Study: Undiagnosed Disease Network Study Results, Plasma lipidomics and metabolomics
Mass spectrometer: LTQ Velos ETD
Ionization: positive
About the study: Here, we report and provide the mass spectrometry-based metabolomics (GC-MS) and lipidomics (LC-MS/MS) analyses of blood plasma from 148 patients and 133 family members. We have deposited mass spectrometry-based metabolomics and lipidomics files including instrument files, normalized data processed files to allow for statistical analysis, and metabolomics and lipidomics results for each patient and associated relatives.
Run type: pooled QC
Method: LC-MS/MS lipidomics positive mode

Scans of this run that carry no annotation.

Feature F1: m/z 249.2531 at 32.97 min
132.1470 100 / 118.1469 30 / 231.1429 11

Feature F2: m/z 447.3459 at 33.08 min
141.1038 100 / 447.3523 92 / 290.1346 92 / 289.1167 73 / 142.1337 43 / 85.1029 31 / 308.2729 31 / 430.2328 27 / 431.1972 25 / 99.1349 24 / 307.1807 17 / 388.2239 9 / 100.1114 9 / 149.0424 8 / 413.2068 8 / 86.1119 6 / 318.1758 5 / 390.2590 5 / 389.1019 5 / 412.3941 4 / 404.2988 3 / 169.1298 3

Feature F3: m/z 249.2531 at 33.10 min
132.1543 100 / 118.0899 30 / 231.1454 10 / 189.1307 3 / 203.2136 2

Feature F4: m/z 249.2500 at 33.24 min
132.1082 100 / 118.0824 28 / 231.1508 14 / 189.1161 2

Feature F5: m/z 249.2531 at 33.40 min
132.1289 100 / 118.1258 31 / 231.1519 12 / 189.1761 3 / 203.2245 2 / 191.1667 2

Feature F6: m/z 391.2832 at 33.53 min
149.0121 100 / 280.1161 99 / 149.9804 53 / 374.3396 51 / 279.0926 44 / 113.0806 43 / 375.2065 42 / 167.1026 21 / 262.1813 21 / 71.0668 20 / 332.1547 19 / 373.6865 14 / 333.1001 12 / 168.1341 12 / 357.1899 11 / 261.1803 10 / 356.1785 8 / 334.1347 8 / 72.1040 6 / 307.1501 6 / 348.2921 6 / 351.1857 6

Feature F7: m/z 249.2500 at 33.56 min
132.1283 100 / 118.1144 28 / 231.1640 11 / 189.1342 3

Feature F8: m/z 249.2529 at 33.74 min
132.1080 100 / 118.0981 28 / 231.1046 11 / 189.0742 3 / 203.2571 2

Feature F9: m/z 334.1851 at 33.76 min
316.2225 100 / 317.2316 77 / 215.1954 49 / 274.1250 28 / 276.2624 19 / 123.1340 18 / 97.1224 17 / 111.0957 13 / 171.2022 13 / 288.2392 12 / 249.1480 11 / 247.1875 10 / 139.1243 10 / 155.1944 9 / 149.1573 9 / 195.2100 8 / 101.0303 8 / 292.2920 7 / 169.2082 7 / 141.1391 7 / 185.1504 6 / 263.2364 6

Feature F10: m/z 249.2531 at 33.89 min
132.1057 100 / 118.1224 30 / 231.1375 11 / 203.2296 3 / 207.1031 2

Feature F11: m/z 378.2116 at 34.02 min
360.2103 100 / 361.2943 61 / 318.2775 38 / 319.2358 21 / 99.0852 15 / 97.0775 15 / 140.9534 14 / 293.0225 13 / 248.2173 10 / 157.1670 10 / 335.1815 10 / 113.1368 10 / 111.1192 9 / 320.3148 9 / 332.3385 9 / 334.2110 9 / 123.1635 8 / 109.1094 8 / 343.2607 7 / 101.1194 7 / 290.2541 7 / 196.2497 7
